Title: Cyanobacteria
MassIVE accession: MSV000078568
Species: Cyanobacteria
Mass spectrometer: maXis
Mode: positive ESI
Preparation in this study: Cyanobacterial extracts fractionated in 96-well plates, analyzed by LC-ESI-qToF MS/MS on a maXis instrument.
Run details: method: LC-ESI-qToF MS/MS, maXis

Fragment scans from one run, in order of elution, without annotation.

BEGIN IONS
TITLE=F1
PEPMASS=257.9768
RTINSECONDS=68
69.9915 6
91.0580 7
101.9398 4
116.9792 6
134.9571 32
134.9908 8
135.9518 6
151.1117 5
151.9545 7
159.0596 9
164.9312 5
165.1638 8
178.9450 100
179.9611 12
180.9420 9
189.1642 7
189.9530 7
190.1780 6
191.0353 8
194.9336 6
196.9523 7
198.9556 7
205.2194 7
207.1713 8
212.9663 5
END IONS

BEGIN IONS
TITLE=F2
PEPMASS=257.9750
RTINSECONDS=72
105.9224 9
109.0961 8
134.9563 35
136.9519 8
137.0963 14
137.1523 8
141.0416 8
149.1344 7
151.1093 6
152.9227 7
152.9636 6
154.9723 8
163.0605 8
164.9261 8
173.1620 8
174.9396 8
176.9459 7
177.9566 8
178.9453 100
196.9546 9
197.9771 7
207.1763 7
212.9664 10
216.9816 7
221.2327 9
236.9428 7
256.1455 8
256.2608 12
END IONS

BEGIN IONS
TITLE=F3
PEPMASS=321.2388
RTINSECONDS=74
85.0931 6
160.1334 5
162.9742 100
163.9743 11
164.9764 8
168.9169 5
180.9842 18
182.9767 10
184.9207 5
235.0413 6
240.9886 30
241.9869 9
242.9895 6
243.1594 5
244.9790 6
245.1435 5
253.0590 5
253.1350 7
257.8271 7
259.0013 8
262.9883 6
281.1361 6
291.0768 5
319.2245 9
321.2373 9
END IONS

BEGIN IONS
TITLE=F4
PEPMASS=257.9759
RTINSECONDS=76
107.0870 11
109.0692 10
112.9589 8
124.0820 8
131.0611 10
133.0991 8
134.9563 78
136.9053 9
137.1290 8
152.9535 17
155.9699 9
162.9782 8
163.2029 10
178.9474 100
179.9493 19
180.9458 13
181.0894 8
181.9420 8
189.1699 9
196.9564 10
207.1746 15
213.9551 8
215.0891 9
219.0977 8
219.9764 10
226.1830 8
255.9450 8
256.2667 14
END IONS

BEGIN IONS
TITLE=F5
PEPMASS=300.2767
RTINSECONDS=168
97.9938 8
120.1256 4
135.0417 6
140.1438 6
146.0946 4
162.9676 5
163.0757 4
217.0373 4
219.1005 4
220.1015 6
220.9781 4
221.1131 4
223.0875 6
234.9404 5
235.1642 7
240.9882 7
243.0741 6
257.2456 4
263.7348 7
264.2402 5
265.1045 4
267.1224 6
268.0927 4
283.1483 4
297.1293 7
297.1671 6
298.1379 6
300.2787 100
END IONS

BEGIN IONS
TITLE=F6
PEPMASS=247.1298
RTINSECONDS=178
116.0125 6
124.9880 5
140.1473 5
144.9661 5
147.0849 5
153.1252 8
171.1511 5
178.0648 5
184.0688 8
189.0872 5
190.0956 5
190.1375 5
197.0847 5
204.0805 7
205.0739 5
205.1184 7
206.0555 5
209.1900 6
216.1029 5
217.0988 6
218.0852 5
222.0918 18
224.0388 6
229.0019 5
230.1511 5
230.2568 5
245.1124 9
247.1301 100
END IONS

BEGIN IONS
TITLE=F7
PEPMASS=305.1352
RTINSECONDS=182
95.0822 8
109.0709 9
119.0874 8
123.1216 10
125.0638 8
128.1181 9
140.0789 8
147.0439 9
149.1365 9
152.1140 9
157.1066 8
161.1018 10
194.0594 11
204.0891 11
207.1386 8
225.1482 14
233.1125 27
243.1361 11
244.0818 9
245.1526 12
247.0947 9
261.1386 9
271.1722 9
290.1909 10
295.3637 8
303.1189 29
303.1587 20
305.1351 100
END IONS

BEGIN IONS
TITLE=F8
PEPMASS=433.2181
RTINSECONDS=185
97.0289 10
134.0859 8
145.0620 9
150.0957 9
164.0837 8
171.1278 9
179.0741 9
204.8945 9
207.1404 9
208.1494 10
214.9895 9
216.1528 10
219.1035 9
243.1075 9
249.1182 9
275.1353 14
290.1333 8
299.1230 12
303.0891 9
317.1791 10
325.7957 9
358.1187 11
385.1558 10
385.1812 14
391.1684 10
415.1449 9
431.2036 65
433.2150 100
END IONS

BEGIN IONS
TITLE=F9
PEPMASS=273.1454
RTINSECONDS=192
78.9477 7
133.1023 7
150.0907 7
152.0796 5
172.1185 6
175.0079 6
177.0888 7
179.1101 6
182.1326 7
183.0308 6
188.0596 6
193.0548 6
195.1219 6
199.1084 6
203.1028 11
203.7991 6
212.9896 6
215.1064 8
220.0914 6
227.1807 7
233.0923 7
241.0935 6
252.1161 8
255.0953 6
255.1351 6
260.0269 6
271.1795 9
273.1458 100
END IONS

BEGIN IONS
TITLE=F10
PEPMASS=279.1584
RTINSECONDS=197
97.0621 7
123.0796 6
135.0810 6
136.1216 7
151.0064 7
155.0787 7
163.1112 9
172.0688 8
177.0941 7
183.0624 7
186.0778 8
187.1163 6
189.1254 8
194.0925 7
194.1202 7
201.0488 6
201.0770 8
203.1039 100
204.1046 11
238.0725 6
240.0688 11
247.1102 7
251.1026 6
257.1082 7
261.0850 11
277.1309 12
277.1796 19
279.1583 10
END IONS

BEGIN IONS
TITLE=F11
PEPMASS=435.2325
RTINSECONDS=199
147.0801 14
149.0538 8
154.0692 9
161.0588 9
197.0735 8
197.1350 8
207.1384 9
208.1263 8
211.0971 11
237.0438 10
245.0465 8
245.0839 10
245.1307 10
255.1309 14
257.1500 13
265.1619 8
269.1212 8
303.1583 12
307.1146 8
309.2249 9
328.6614 8
381.1701 8
387.1753 10
389.1988 13
432.2084 8
433.1700 8
433.2188 100
435.2336 81
END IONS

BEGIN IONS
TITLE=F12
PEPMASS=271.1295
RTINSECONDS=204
96.9995 6
127.9267 6
135.1181 6
136.1193 5
137.0241 6
166.0629 6
167.0415 6
176.9909 6
183.0697 10
184.0771 6
186.0915 6
188.0760 5
193.0128 7
193.1179 5
195.1032 6
201.0779 6
203.1009 5
207.0167 6
213.1262 8
215.1474 6
219.0947 6
223.2056 5
231.1790 5
233.0863 6
238.0930 6
269.1757 9
269.2036 9
271.1306 100
END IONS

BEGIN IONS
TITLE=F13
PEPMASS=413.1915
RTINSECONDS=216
105.0720 7
109.0629 7
146.0898 7
147.1136 8
151.1069 7
155.0987 8
167.0672 7
169.1057 12
175.0357 7
177.0969 9
191.0766 9
192.1180 7
195.1088 7
216.0828 8
221.1184 8
235.1388 7
247.0822 8
256.1105 8
273.1500 7
275.2042 9
298.1477 8
304.0844 8
333.1520 8
352.2813 14
367.1654 7
395.1960 8
395.2712 7
413.1940 100
END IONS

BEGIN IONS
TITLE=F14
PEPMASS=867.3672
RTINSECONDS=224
316.0586 3
330.9310 4
404.0918 3
437.1892 13
453.1662 100
454.1685 29
455.1671 13
646.3102 3
END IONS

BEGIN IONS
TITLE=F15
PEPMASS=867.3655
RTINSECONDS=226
129.9921 3
213.0564 4
233.1591 3
268.0372 4
317.2310 3
322.1203 3
419.2791 4
437.1954 11
438.1934 6
452.2864 3
452.4854 3
453.1660 100
454.1704 25
454.4306 4
455.1664 21
456.1700 5
458.2400 3
546.2178 5
650.3647 4
748.8711 4
753.7262 3
791.3002 3
END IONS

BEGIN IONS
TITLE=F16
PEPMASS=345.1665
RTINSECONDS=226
107.0869 6
136.0496 9
137.1009 7
139.0772 6
150.1016 6
151.0725 8
158.1422 7
161.0715 7
163.0680 6
165.1280 8
188.1633 8
191.1536 7
199.0510 6
199.1437 7
221.1234 6
223.0866 7
223.1401 6
238.8459 5
240.2413 7
255.2161 6
265.1937 5
266.0792 6
266.1214 6
313.0408 6
315.1536 6
329.2209 13
343.1693 10
345.1656 100
END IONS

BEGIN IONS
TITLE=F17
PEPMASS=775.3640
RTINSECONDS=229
141.0510 5
175.0764 6
179.1074 7
184.1040 5
219.0975 5
319.1909 5
328.6651 5
330.0340 6
359.1788 6
363.2220 5
394.0414 5
403.1645 5
414.9340 6
437.1918 100
437.2522 6
438.1969 45
439.1990 8
453.1647 10
454.1642 5
454.2695 5
458.2060 6
519.2778 7
531.2466 5
558.2187 5
621.0415 5
701.3567 5
721.3789 5
744.7757 5
END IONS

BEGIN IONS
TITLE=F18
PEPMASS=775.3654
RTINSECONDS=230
95.0764 7
123.1173 7
163.1088 8
171.0342 9
217.0785 9
219.0741 11
236.0064 8
279.1040 7
323.1931 7
342.9134 7
359.2081 9
399.1745 9
420.2499 8
436.7865 9
437.1942 100
438.1939 44
440.1872 7
443.2281 7
453.1692 20
455.1950 7
473.3034 9
479.0274 7
480.2609 8
512.2542 10
569.1863 8
603.2806 8
653.8771 8
667.2018 7
END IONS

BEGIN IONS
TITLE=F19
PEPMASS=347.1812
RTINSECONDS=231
136.0521 3
147.1127 3
148.9666 3
149.1245 3
150.1007 3
151.0751 4
155.0443 3
155.0740 3
157.1055 3
171.0553 4
187.0404 3
191.0748 3
204.9090 3
207.1432 3
227.1030 3
241.1370 3
245.1247 4
254.2286 3
258.0956 4
300.0617 3
301.2350 3
327.1557 4
328.1496 3
345.0825 3
345.1662 19
345.2407 3
345.3030 5
347.1828 100
END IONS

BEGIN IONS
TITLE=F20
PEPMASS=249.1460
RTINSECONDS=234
95.0900 10
105.0662 9
119.0841 8
119.9469 8
125.1395 8
127.0750 8
145.0573 8
145.0956 9
147.0826 16
148.0908 9
151.1100 9
157.1004 9
158.9242 8
161.0587 9
161.1297 9
163.1076 10
165.0949 10
175.0827 9
179.0695 11
184.0636 9
191.1509 10
194.1287 10
195.1227 18
207.0769 10
231.1372 22
234.1175 9
247.1282 15
249.1485 100
END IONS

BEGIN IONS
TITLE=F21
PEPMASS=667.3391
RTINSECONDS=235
136.9986 6
150.1022 7
177.0546 4
177.1261 5
203.1433 4
205.1056 4
214.2435 5
263.1658 4
265.1130 4
317.2102 5
331.1453 4
333.1874 4
345.1680 100
346.1720 30
346.2163 4
347.1816 32
347.2688 4
348.1852 6
349.1050 7
373.1775 5
419.2389 4
429.1792 5
440.1666 4
441.2278 4
479.2542 4
511.6646 5
564.1599 4
583.1023 4
END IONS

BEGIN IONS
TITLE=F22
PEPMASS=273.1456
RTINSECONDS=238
106.0762 2
109.0644 4
135.0826 5
137.0956 4
139.1137 3
148.0958 2
150.1373 2
157.1018 3
161.0979 3
171.1217 3
175.1133 3
191.1406 8
195.1180 2
201.1269 3
203.1068 2
203.1426 2
204.1425 3
211.1536 3
213.1254 3
228.1029 2
230.1139 2
245.1871 2
255.1794 6
256.1811 2
256.7226 2
257.1916 2
271.1319 10
273.1469 100
END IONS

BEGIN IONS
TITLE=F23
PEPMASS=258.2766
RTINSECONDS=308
93.0688 7
97.1053 5
105.0659 5
107.0540 6
132.9338 4
135.1204 6
141.0132 5
145.0980 4
148.1174 4
162.0100 5
165.1204 4
165.1664 6
173.1318 5
179.0702 4
179.9580 6
183.0847 6
185.0991 5
201.1598 5
207.1720 12
215.1006 6
215.1385 5
220.8894 6
228.1117 6
229.1559 6
238.0930 5
241.0595 6
256.2603 6
258.2764 100
END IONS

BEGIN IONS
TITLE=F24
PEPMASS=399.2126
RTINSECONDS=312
107.0871 6
129.0729 6
151.0825 7
191.1511 6
196.0748 7
200.1000 6
219.0965 6
235.1298 6
241.1992 6
246.9448 6
251.1296 7
260.1910 6
266.1237 7
268.1487 6
286.1169 6
303.1587 6
304.1367 7
325.1948 8
332.0296 6
333.1693 8
356.8810 7
362.2399 6
365.2500 6
373.2236 6
385.2459 6
397.1949 10
397.2276 6
399.2122 100
END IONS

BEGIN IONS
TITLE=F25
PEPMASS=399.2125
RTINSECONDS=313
75.9857 6
131.0863 5
146.0418 8
147.0489 6
151.1143 5
160.9227 5
176.0444 7
191.1098 6
213.1002 6
233.1138 6
247.1230 5
248.0092 5
255.1290 5
267.1347 18
268.1373 7
281.1527 5
305.1440 5
307.1673 6
309.3197 5
312.1967 5
313.1609 6
318.2354 5
344.6664 6
350.0858 5
350.9427 5
354.1490 5
397.1908 13
399.2136 100
END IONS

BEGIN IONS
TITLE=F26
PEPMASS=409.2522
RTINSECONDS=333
123.0821 8
127.1110 9
145.1030 10
165.1283 10
165.9990 11
185.1373 8
201.1275 8
213.1643 10
215.0251 8
242.0900 8
250.1075 8
255.0990 11
261.1454 9
277.1394 10
279.1538 15
280.1615 23
281.1723 25
293.1621 9
329.1782 8
329.8646 8
331.1454 8
337.1519 12
341.2402 10
348.2674 8
360.6850 10
371.1749 8
407.1856 9
409.2569 100
END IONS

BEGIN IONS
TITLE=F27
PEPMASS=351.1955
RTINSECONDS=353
121.1071 6
123.0084 5
164.9824 4
191.1372 5
195.1006 13
196.1026 6
205.0856 6
208.1437 5
211.1262 5
226.9500 4
235.9055 6
239.1323 5
250.0695 6
251.1178 5
251.2038 5
253.1951 5
264.8926 5
274.1587 4
285.8508 4
290.9341 5
313.1362 5
313.1785 6
313.2912 5
329.3079 5
332.8858 4
349.1797 24
349.2209 6
351.1965 100
END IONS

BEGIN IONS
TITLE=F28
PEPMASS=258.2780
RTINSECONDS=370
97.0995 17
105.0700 6
124.1196 6
141.0889 6
151.1142 8
158.0923 11
160.9882 7
166.1296 6
170.9248 7
175.1476 6
178.9477 10
184.0906 6
186.1078 8
189.1655 6
191.0931 6
198.9444 10
200.0379 8
207.1757 6
208.1753 7
219.0092 7
225.2859 7
241.9504 9
243.1716 7
255.1400 6
256.1232 7
256.2607 10
256.3015 14
258.2792 100
END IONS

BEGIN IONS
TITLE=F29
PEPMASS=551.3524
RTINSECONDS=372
142.0622 11
148.1223 9
155.0690 9
204.1148 11
215.1328 13
219.1477 10
221.1143 8
221.1558 9
226.9469 8
243.1344 10
253.1158 9
297.2309 8
308.8612 8
330.8445 10
336.2093 8
353.1458 8
387.6518 8
404.1163 9
442.2105 8
463.2129 11
471.0156 8
508.9942 9
509.9819 8
528.0086 9
535.3373 10
536.0974 8
549.2944 20
551.3564 100
END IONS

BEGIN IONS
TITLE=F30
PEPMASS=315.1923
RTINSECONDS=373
91.0542 4
95.0831 5
119.0809 4
135.0764 4
139.1151 4
166.1963 5
187.0321 4
191.0216 4
199.1943 5
215.1065 3
221.1498 4
227.0758 3
237.9241 4
241.0750 4
251.2015 8
258.0858 4
260.1072 3
267.2041 8
275.0457 4
281.0557 4
288.1332 4
288.8701 3
294.8714 4
295.2030 4
312.1893 5
313.1325 3
313.1677 3
315.1930 100
END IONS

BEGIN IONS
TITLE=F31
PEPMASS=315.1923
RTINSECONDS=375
53.0217 6
123.1171 4
127.0703 5
129.0523 4
142.0763 4
149.1340 5
157.1052 4
199.1428 6
216.8495 4
227.1776 4
232.0844 6
237.9209 5
242.9759 4
251.1994 6
252.2107 5
253.2770 4
256.1898 5
257.1879 5
258.1911 5
258.2806 4
263.2363 4
267.2091 5
297.8622 4
298.2952 5
299.1965 5
313.2074 5
313.2782 5
315.1923 100
END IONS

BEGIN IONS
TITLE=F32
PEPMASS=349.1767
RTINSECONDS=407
128.0640 4
131.0884 4
144.0857 5
162.1266 4
167.1091 5
175.1133 4
217.1634 4
221.1202 5
221.1587 4
231.1305 5
278.1571 4
301.1760 4
304.2023 4
305.2095 10
306.2364 4
309.2052 7
310.2092 6
311.2266 5
315.1492 4
317.3907 5
318.1641 4
333.2510 4
340.2391 4
347.1053 4
347.1339 5
347.1671 10
347.2592 10
349.1787 100
END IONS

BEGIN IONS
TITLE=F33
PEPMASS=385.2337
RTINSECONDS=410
153.0879 4
154.1338 4
179.0812 4
212.9755 5
224.1436 4
230.1272 4
237.1857 4
251.2830 4
268.9215 4
285.1483 5
307.1955 5
309.2034 56
310.2067 22
313.2247 4
318.2038 4
321.2414 4
333.1696 5
337.2032 4
345.1953 4
365.2047 4
367.1851 5
369.2321 4
371.2771 4
382.2286 8
382.2559 4
383.1679 22
383.2163 6
385.2341 100
END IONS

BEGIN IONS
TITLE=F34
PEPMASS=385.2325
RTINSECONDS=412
47.9797 4
109.1005 5
119.0832 5
134.9864 4
142.0790 4
143.0961 5
177.0256 5
209.1213 4
215.0630 4
276.0636 4
281.1930 4
283.1621 5
295.0632 4
304.8171 4
309.2047 26
310.2039 6
317.2042 4
319.0405 5
338.0332 4
341.2094 5
359.2160 5
362.2287 5
365.2653 4
367.2078 4
377.6934 5
383.1688 13
383.2198 8
385.2336 100
END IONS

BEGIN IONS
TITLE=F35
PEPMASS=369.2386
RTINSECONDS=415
107.9642 3
142.0766 4
165.1284 3
177.1316 3
192.1072 3
201.0811 3
205.0803 3
211.0050 3
213.1672 4
226.2582 3
257.0864 3
267.1522 3
270.1893 3
275.1683 3
293.2133 3
294.1956 3
309.2191 4
321.1251 3
321.2749 3
325.2146 3
327.0620 3
329.0844 4
329.2474 3
350.7268 4
352.2940 4
353.2847 3
367.1850 3
369.2405 100
END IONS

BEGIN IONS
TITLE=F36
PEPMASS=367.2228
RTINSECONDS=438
129.1272 9
161.1374 8
212.1165 9
292.1916 8
321.9100 6
326.9070 8
332.2762 7
364.2009 9
364.3073 10
365.1109 5
365.1853 6
365.2585 12
367.2235 100
END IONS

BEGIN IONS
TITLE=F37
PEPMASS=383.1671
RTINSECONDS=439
131.0887 5
150.0959 5
155.0840 5
176.1122 6
180.0893 4
181.0896 5
191.1072 5
195.0952 5
197.1370 5
201.1601 5
203.8706 5
217.1205 8
218.1266 13
218.9831 5
219.1028 6
219.1340 5
222.1101 5
250.1246 5
259.1366 7
273.1482 5
277.1030 5
288.1602 4
299.1589 18
299.2007 5
313.2000 6
327.0692 5
367.2230 6
383.1672 100
END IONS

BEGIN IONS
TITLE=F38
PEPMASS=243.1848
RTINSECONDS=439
107.9712 7
127.0751 6
137.0919 7
141.0584 8
142.0956 7
149.0250 7
151.0630 8
157.0757 7
159.0725 7
161.1350 6
163.9718 6
170.0909 7
171.0888 6
173.1047 10
180.9852 6
185.0968 6
186.1122 29
195.1425 6
197.9970 7
200.0781 7
201.1447 8
202.1406 6
203.1022 7
213.1389 14
214.1418 7
227.1812 6
229.1669 14
243.1851 100
END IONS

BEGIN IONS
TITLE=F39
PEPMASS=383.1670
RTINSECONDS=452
83.8820 6
140.0648 7
151.1118 7
162.1064 6
165.1333 8
201.0582 6
205.0941 8
225.0232 6
249.0163 6
254.0984 9
254.2888 6
267.0705 6
267.2137 7
281.1875 7
299.0729 6
300.0960 7
303.2313 6
313.2066 8
314.2218 8
337.1625 7
337.2009 6
338.2048 6
341.2275 6
344.1528 9
363.2632 8
381.2326 12
381.2914 6
383.1677 100
END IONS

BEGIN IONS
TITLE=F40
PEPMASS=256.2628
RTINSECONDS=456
72.9630 2
102.0523 2
102.0905 2
107.0829 2
111.1178 2
133.1290 2
147.1213 2
157.0980 2
158.1124 2
159.1125 2
163.1444 2
165.1231 2
187.0567 2
195.0978 2
201.0893 2
205.2082 2
207.1713 2
210.1326 2
212.1106 2
215.1446 3
239.1354 2
244.9627 2
256.2638 100
END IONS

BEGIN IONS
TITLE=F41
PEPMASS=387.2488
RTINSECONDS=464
129.0741 8
135.0812 7
143.0842 8
162.1121 8
171.0811 6
181.0815 16
195.1007 6
204.1092 7
217.1194 19
218.1305 9
221.1238 6
229.1271 6
258.1565 17
259.1573 9
275.1590 6
285.1918 7
299.1615 100
300.1651 20
301.1703 9
306.1566 6
316.2079 7
329.2443 8
369.2386 14
370.2564 9
371.2654 10
385.2254 7
385.2482 12
387.2507 53
END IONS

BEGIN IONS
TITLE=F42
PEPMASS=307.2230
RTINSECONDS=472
109.1066 8
141.0536 6
148.9909 6
151.1779 6
152.9401 6
183.0687 6
187.1085 6
199.1917 5
201.0499 5
217.9768 7
257.1820 6
260.8624 5
282.1080 6
284.8088 7
304.2027 6
305.1112 6
305.1564 49
305.2623 7
307.2241 100
END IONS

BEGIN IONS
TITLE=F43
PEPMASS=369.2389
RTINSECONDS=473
93.0690 8
145.0982 5
177.0997 6
181.0976 7
187.0977 8
195.1424 8
216.9204 7
218.1974 8
225.1638 7
230.9766 6
239.1510 6
244.9442 6
301.1558 8
302.2378 7
305.1442 9
307.2129 6
313.1682 6
321.8959 8
324.3322 7
324.9203 7
327.1124 6
328.2292 8
328.8424 7
331.2578 6
347.1133 7
367.2156 7
369.2404 100
END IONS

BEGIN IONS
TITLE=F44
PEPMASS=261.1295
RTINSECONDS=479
111.1198 6
111.1492 5
119.0244 6
147.1164 6
167.9920 8
173.1018 6
180.9474 6
185.0802 9
189.0982 11
191.0684 8
219.1507 8
221.0285 8
225.0172 7
225.0620 7
230.0245 7
239.0399 8
258.2711 5
258.2969 7
259.0806 11
259.1190 10
259.2107 12
259.2766 5
261.1316 100
END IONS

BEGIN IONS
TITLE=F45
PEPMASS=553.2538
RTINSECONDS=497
137.0243 8
173.0784 7
208.9400 8
220.7921 8
226.9501 9
249.1390 8
252.0754 7
262.9302 10
272.2607 8
273.1382 9
278.1807 8
328.0596 11
334.8826 8
336.0162 7
353.8758 10
419.1779 7
432.3765 7
433.1756 8
442.2695 11
465.2630 7
487.2871 7
505.8110 7
508.3521 9
535.3701 9
545.3771 7
551.3585 52
551.4547 8
553.2556 100
END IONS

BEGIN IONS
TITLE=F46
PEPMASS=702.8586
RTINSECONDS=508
166.1272 8
197.1297 8
226.9527 24
227.9436 9
264.9219 10
292.9030 9
294.8615 9
371.2538 11
421.2136 9
424.8855 9
430.9239 24
465.2072 10
481.2649 8
492.1406 10
498.9368 9
509.8429 8
566.8944 13
597.3076 9
609.2203 10
615.8651 8
659.2880 100
659.3767 9
660.2939 34
661.2875 14
662.2915 9
699.3685 8
700.3687 9
700.4565 10
END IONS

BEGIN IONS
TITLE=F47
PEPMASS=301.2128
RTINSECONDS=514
96.0279 5
145.1031 4
217.9153 5
221.1206 4
223.0931 5
232.9804 5
233.0867 7
257.9776 5
259.1681 5
280.1694 4
282.2855 6
294.1274 5
299.0837 6
299.1833 4
299.1912 4
301.2151 100
END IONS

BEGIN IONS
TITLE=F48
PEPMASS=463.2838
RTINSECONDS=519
108.9590 61
127.0772 70
133.0876 75
145.1052 100
151.0775 73
231.1397 64
288.9210 73
320.8465 73
325.2572 61
379.1021 77
384.1955 56
399.2738 69
402.1942 56
408.2638 64
449.3835 55
460.3132 67
END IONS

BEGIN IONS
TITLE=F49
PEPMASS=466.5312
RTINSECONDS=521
215.1010 3
220.9371 5
223.0663 4
223.1049 3
239.1480 3
241.1187 3
242.2769 5
262.9290 5
263.1402 3
288.9214 4
289.0906 4
315.6775 3
323.0862 4
327.2313 4
331.2071 4
374.4168 5
383.7944 3
387.1079 4
395.2125 3
447.2603 4
457.9982 3
463.2178 3
463.7852 12
464.1373 4
464.2379 5
464.2933 3
464.8170 4
466.5337 100
END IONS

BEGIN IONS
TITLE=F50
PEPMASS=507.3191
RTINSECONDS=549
197.0907 80
217.1638 86
245.1967 73
306.8991 71
383.2487 78
390.8526 73
414.7929 94
426.1955 78
432.3064 100
437.2350 96
451.4962 98
462.1647 90
462.5156 73
463.1921 96
465.2504 80
487.3006 78
503.2899 88
504.5275 73
505.3399 71
505.7307 82
END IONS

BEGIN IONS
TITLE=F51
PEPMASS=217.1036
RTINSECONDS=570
145.1055 9
167.1808 6
176.9701 6
215.1261 15
217.1060 100
END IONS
